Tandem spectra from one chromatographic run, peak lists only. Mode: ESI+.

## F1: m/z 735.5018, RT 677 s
{"peak_mz": [117.096, 175.136, 395.255, 409.269, 424.271, 438.289, 447.294, 453.295, 453.796, 467.311, 482.315, 496.330, 511.337, 540.357, 679.458, 733.235, 733.485, 735.500],
 "rel": [0.075, 0.049, 0.046, 0.049, 0.061, 0.060, 0.059, 0.052, 0.045, 0.051, 0.051, 0.047, 0.066, 0.053, 0.047, 0.046, 0.056, 1.000]}

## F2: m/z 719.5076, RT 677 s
{"peak_mz": [117.095, 175.137, 389.251, 402.260, 409.270, 433.274, 438.288, 447.294, 460.302, 467.311, 489.322, 505.332, 518.344, 621.423, 665.445, 717.485, 717.732, 717.986],
 "rel": [1.000, 0.703, 0.619, 0.646, 0.635, 0.506, 0.518, 0.675, 0.630, 0.532, 0.576, 0.840, 0.694, 0.639, 0.651, 0.596, 0.559, 0.521]}

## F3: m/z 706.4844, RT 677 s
{"peak_mz": [117.096, 409.269, 438.289, 447.295, 467.310, 496.330, 505.335, 563.374, 621.417, 679.457, 686.801, 687.140, 687.472, 702.972, 703.227, 703.475, 703.728, 706.483],
 "rel": [0.081, 0.076, 0.089, 0.103, 0.072, 0.072, 0.075, 0.072, 0.087, 0.102, 0.212, 0.182, 0.104, 0.117, 0.195, 0.176, 0.100, 1.000]}

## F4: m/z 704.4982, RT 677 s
{"peak_mz": [117.097, 226.954, 389.252, 409.269, 438.292, 447.292, 467.311, 496.331, 505.339, 621.417, 679.457, 686.803, 687.142, 701.477, 701.813, 702.143, 702.481, 702.975],
 "rel": [0.204, 0.272, 0.213, 0.304, 0.266, 0.267, 0.321, 0.243, 0.213, 0.232, 0.260, 0.254, 0.258, 0.805, 1.000, 0.586, 0.316, 0.519]}

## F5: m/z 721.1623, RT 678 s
{"peak_mz": [117.096, 175.137, 389.253, 402.263, 409.268, 431.282, 433.278, 438.290, 447.293, 460.303, 467.310, 489.326, 505.334, 518.343, 563.375, 665.444, 679.461, 721.161],
 "rel": [0.063, 0.038, 0.039, 0.054, 0.047, 0.047, 0.049, 0.048, 0.048, 0.050, 0.047, 0.049, 0.046, 0.042, 0.042, 0.038, 0.039, 1.000]}

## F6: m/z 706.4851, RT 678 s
{"peak_mz": [117.096, 389.251, 409.271, 438.291, 447.293, 467.311, 496.332, 505.338, 563.379, 621.419, 679.461, 686.805, 687.138, 702.975, 703.224, 703.478, 703.725, 706.485],
 "rel": [0.069, 0.064, 0.090, 0.092, 0.086, 0.078, 0.084, 0.082, 0.070, 0.070, 0.083, 0.098, 0.089, 0.069, 0.103, 0.149, 0.070, 1.000]}

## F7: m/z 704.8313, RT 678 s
{"peak_mz": [117.096, 175.137, 389.251, 409.267, 438.290, 447.291, 467.311, 496.331, 505.335, 525.354, 563.376, 621.418, 679.460, 701.479, 701.811, 702.149, 702.976, 703.226],
 "rel": [0.432, 0.373, 0.330, 0.343, 0.469, 0.450, 0.448, 0.463, 0.369, 0.355, 0.328, 0.435, 0.503, 0.677, 0.808, 0.623, 0.719, 1.000]}

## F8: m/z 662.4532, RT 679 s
{"peak_mz": [87.049, 89.066, 158.970, 226.956, 380.246, 403.252, 409.268, 410.257, 438.292, 439.279, 461.299, 525.356, 621.405, 659.191, 659.444, 659.701, 659.942, 660.190],
 "rel": [0.546, 0.521, 0.661, 0.818, 0.489, 0.505, 0.549, 0.684, 1.000, 0.482, 0.754, 0.594, 0.521, 0.607, 0.629, 0.518, 0.872, 0.604]}

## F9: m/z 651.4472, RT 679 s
{"peak_mz": [175.138, 402.255, 438.296, 468.301, 475.307, 482.316, 483.303, 511.336, 511.842, 533.347, 555.866, 562.377, 591.383, 648.422, 648.938, 649.178, 649.431, 651.447],
 "rel": [0.398, 0.349, 0.345, 0.426, 0.598, 0.336, 0.354, 0.413, 0.369, 0.584, 0.327, 0.369, 0.369, 1.000, 0.521, 0.721, 0.536, 0.918]}

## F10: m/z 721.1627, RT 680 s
{"peak_mz": [117.096, 389.252, 402.262, 409.268, 431.281, 433.282, 438.292, 447.294, 460.304, 467.309, 489.322, 491.319, 496.333, 505.337, 518.347, 563.377, 679.464, 721.162],
 "rel": [0.047, 0.040, 0.045, 0.045, 0.054, 0.043, 0.058, 0.057, 0.045, 0.044, 0.051, 0.042, 0.039, 0.043, 0.040, 0.040, 0.046, 1.000]}

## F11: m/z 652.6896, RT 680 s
{"peak_mz": [117.095, 133.091, 388.247, 432.266, 446.289, 453.293, 475.308, 482.322, 489.328, 490.313, 504.327, 511.336, 533.352, 540.357, 547.365, 562.368, 649.438, 652.687],
 "rel": [0.040, 0.050, 0.056, 0.046, 0.060, 0.041, 0.067, 0.050, 0.046, 0.041, 0.041, 0.052, 0.056, 0.052, 0.041, 0.053, 0.045, 1.000]}

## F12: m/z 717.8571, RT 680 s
{"peak_mz": [117.096, 175.138, 380.250, 389.253, 402.264, 409.267, 431.281, 433.279, 438.290, 447.294, 460.306, 467.311, 489.323, 491.321, 496.329, 505.336, 518.342, 679.463],
 "rel": [0.821, 0.663, 0.695, 0.684, 0.890, 0.725, 1.000, 0.729, 1.000, 0.853, 0.962, 0.955, 1.000, 0.715, 0.675, 0.630, 0.680, 0.803]}

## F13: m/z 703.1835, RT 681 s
{"peak_mz": [117.097, 175.137, 380.249, 389.253, 409.270, 409.770, 438.292, 447.295, 467.311, 496.332, 505.337, 525.352, 554.371, 563.378, 621.421, 679.462, 699.969, 701.479],
 "rel": [0.760, 0.469, 0.563, 0.590, 0.913, 0.446, 1.000, 0.842, 0.832, 0.871, 0.813, 0.665, 0.400, 0.646, 0.824, 0.704, 0.401, 0.537]}

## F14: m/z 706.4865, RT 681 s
{"peak_mz": [117.095, 380.249, 389.251, 409.271, 438.290, 438.792, 447.295, 467.310, 467.812, 496.332, 505.336, 525.354, 563.376, 621.420, 679.461, 703.226, 703.480, 706.486],
 "rel": [0.049, 0.053, 0.074, 0.069, 0.081, 0.050, 0.089, 0.091, 0.042, 0.057, 0.062, 0.046, 0.064, 0.070, 0.071, 0.043, 0.042, 1.000]}

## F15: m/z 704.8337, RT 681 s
{"peak_mz": [117.096, 175.138, 186.128, 380.249, 389.254, 409.269, 438.290, 447.294, 467.312, 496.332, 505.336, 525.354, 554.375, 563.375, 621.419, 679.462, 702.974, 703.224],
 "rel": [0.677, 0.595, 0.422, 0.570, 0.808, 0.949, 0.844, 1.000, 0.851, 0.748, 0.774, 0.608, 0.446, 0.790, 0.860, 0.997, 0.483, 0.692]}

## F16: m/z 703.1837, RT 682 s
{"peak_mz": [117.096, 175.137, 380.250, 389.253, 409.270, 438.291, 438.792, 447.296, 467.310, 467.815, 496.333, 505.336, 525.352, 563.377, 621.418, 679.462, 699.971, 700.212],
 "rel": [0.540, 0.497, 0.567, 0.701, 0.893, 0.928, 0.491, 1.000, 0.900, 0.441, 0.824, 0.864, 0.682, 0.545, 0.789, 0.705, 0.402, 0.428]}

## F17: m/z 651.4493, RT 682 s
{"peak_mz": [175.136, 417.272, 446.283, 460.300, 483.307, 490.310, 496.332, 518.343, 518.843, 519.329, 525.355, 534.350, 621.418, 633.430, 648.428, 648.685, 649.428, 651.449],
 "rel": [0.335, 0.473, 0.569, 0.330, 0.342, 0.295, 0.373, 0.315, 0.330, 0.306, 0.581, 0.386, 0.301, 0.373, 0.645, 0.402, 1.000, 0.841]}

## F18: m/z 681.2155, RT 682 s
{"peak_mz": [117.097, 380.249, 389.252, 409.270, 438.291, 447.296, 467.313, 496.332, 496.834, 505.337, 525.354, 555.368, 563.378, 583.395, 621.422, 677.719, 679.456, 681.214],
 "rel": [0.143, 0.121, 0.123, 0.149, 0.203, 0.144, 0.174, 0.138, 0.097, 0.098, 0.123, 0.100, 0.119, 0.097, 0.106, 0.105, 0.212, 1.000]}

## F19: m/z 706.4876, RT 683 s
{"peak_mz": [117.097, 313.202, 380.251, 389.256, 409.271, 438.292, 438.795, 447.297, 467.313, 467.815, 496.335, 496.835, 505.338, 525.355, 563.379, 621.421, 679.465, 706.489],
 "rel": [0.049, 0.037, 0.055, 0.074, 0.074, 0.078, 0.041, 0.080, 0.092, 0.040, 0.062, 0.036, 0.074, 0.053, 0.053, 0.066, 0.077, 1.000]}

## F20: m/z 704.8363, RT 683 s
{"peak_mz": [117.097, 175.138, 380.250, 389.255, 409.270, 438.291, 438.796, 447.295, 467.312, 467.815, 496.335, 505.337, 525.353, 554.377, 563.381, 621.419, 679.463, 703.230],
 "rel": [0.583, 0.518, 0.523, 0.613, 0.615, 0.821, 0.349, 1.000, 0.748, 0.433, 0.708, 0.917, 0.453, 0.362, 0.735, 0.648, 0.931, 0.435]}

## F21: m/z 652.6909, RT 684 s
{"peak_mz": [99.086, 117.098, 158.969, 177.117, 226.954, 409.272, 424.278, 438.293, 447.289, 467.312, 482.314, 525.344, 526.335, 527.345, 583.399, 641.438, 649.433, 652.688],
 "rel": [0.047, 0.063, 0.047, 0.051, 0.078, 0.068, 0.050, 0.057, 0.044, 0.052, 0.055, 0.047, 0.043, 0.050, 0.044, 0.045, 0.081, 1.000]}

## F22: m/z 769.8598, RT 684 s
{"peak_mz": [117.096, 175.136, 226.957, 380.250, 417.271, 438.293, 446.291, 447.297, 467.311, 475.310, 496.333, 504.327, 505.336, 562.371, 563.380, 621.420, 695.464, 769.863],
 "rel": [0.034, 0.035, 0.037, 0.033, 0.042, 0.050, 0.045, 0.042, 0.037, 0.045, 0.035, 0.045, 0.033, 0.039, 0.037, 0.034, 0.039, 1.000]}

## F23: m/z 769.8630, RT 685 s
{"peak_mz": [99.087, 117.097, 157.128, 226.954, 409.269, 446.287, 447.297, 467.319, 475.808, 482.318, 504.329, 533.356, 563.379, 621.424, 721.160, 737.503, 753.494, 769.862],
 "rel": [0.038, 0.046, 0.037, 0.052, 0.042, 0.052, 0.048, 0.051, 0.040, 0.037, 0.047, 0.035, 0.036, 0.040, 0.036, 0.037, 0.036, 1.000]}

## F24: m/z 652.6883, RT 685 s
{"peak_mz": [158.970, 216.926, 389.250, 393.212, 432.271, 438.289, 440.278, 447.294, 467.311, 468.299, 496.339, 505.333, 525.354, 525.856, 526.847, 554.372, 576.403, 652.686],
 "rel": [0.069, 0.046, 0.065, 0.050, 0.044, 0.048, 0.054, 0.045, 0.070, 0.049, 0.048, 0.043, 0.053, 0.044, 0.045, 0.049, 0.047, 1.000]}

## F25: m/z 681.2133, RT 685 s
{"peak_mz": [117.096, 409.769, 438.287, 447.292, 467.310, 496.334, 497.327, 505.337, 554.372, 583.392, 663.439, 677.713, 677.962, 678.203, 678.454, 678.706, 679.455, 681.214],
 "rel": [0.126, 0.089, 0.118, 0.131, 0.111, 0.136, 0.102, 0.088, 0.093, 0.112, 0.090, 0.103, 0.199, 0.250, 0.247, 0.090, 0.125, 1.000]}

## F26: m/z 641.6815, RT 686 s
{"peak_mz": [117.095, 133.091, 417.274, 433.273, 453.305, 460.301, 467.312, 482.817, 491.322, 496.341, 512.322, 518.345, 534.337, 541.349, 563.363, 576.395, 621.406, 641.683],
 "rel": [0.036, 0.039, 0.032, 0.029, 0.034, 0.032, 0.044, 0.041, 0.030, 0.034, 0.031, 0.039, 0.039, 0.029, 0.047, 0.037, 0.030, 1.000]}

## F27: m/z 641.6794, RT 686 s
{"peak_mz": [117.097, 367.222, 395.254, 424.276, 438.293, 447.296, 467.311, 468.300, 483.312, 497.318, 504.819, 525.849, 526.345, 554.388, 563.364, 569.383, 621.400, 641.681],
 "rel": [0.047, 0.046, 0.048, 0.038, 0.040, 0.042, 0.061, 0.039, 0.043, 0.036, 0.040, 0.040, 0.041, 0.038, 0.038, 0.042, 0.038, 1.000]}

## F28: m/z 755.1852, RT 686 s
{"peak_mz": [117.096, 157.125, 175.138, 366.231, 424.274, 447.296, 453.295, 467.312, 482.317, 496.331, 505.336, 511.336, 621.421, 679.462, 706.153, 706.488, 707.152, 755.185],
 "rel": [0.062, 0.035, 0.035, 0.035, 0.066, 0.046, 0.065, 0.058, 0.037, 0.049, 0.040, 0.048, 0.039, 0.035, 0.073, 0.074, 0.039, 1.000]}

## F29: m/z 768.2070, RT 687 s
{"peak_mz": [117.096, 175.138, 226.956, 233.178, 388.249, 438.293, 446.288, 447.291, 463.286, 475.308, 504.335, 505.337, 525.355, 533.349, 563.373, 621.417, 637.409, 737.501],
 "rel": [1.000, 0.974, 0.841, 0.771, 0.598, 0.782, 0.704, 0.854, 0.623, 0.909, 0.595, 0.693, 0.678, 0.644, 0.634, 0.590, 0.572, 0.600]}

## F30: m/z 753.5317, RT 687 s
{"peak_mz": [117.096, 233.178, 409.269, 438.291, 447.294, 453.293, 467.317, 482.317, 540.357, 563.377, 679.466, 706.155, 706.482, 706.822, 737.499, 750.510, 750.749, 751.008],
 "rel": [0.592, 0.516, 0.512, 0.371, 0.377, 0.407, 0.372, 0.465, 0.374, 0.373, 0.421, 0.567, 0.868, 0.517, 0.496, 1.000, 0.429, 0.640]}

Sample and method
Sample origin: Mus musculus
Instrument: impact
Time: day 0 post-infection
Health: healthy
Latitude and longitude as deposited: 32.84 N, 117.26 W
Extract: 50% methanol
Method: LC-MS C18 positive ESI, maXis Impact
Treatment: uninfected control
Material: feces
Infection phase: pre
MassIVE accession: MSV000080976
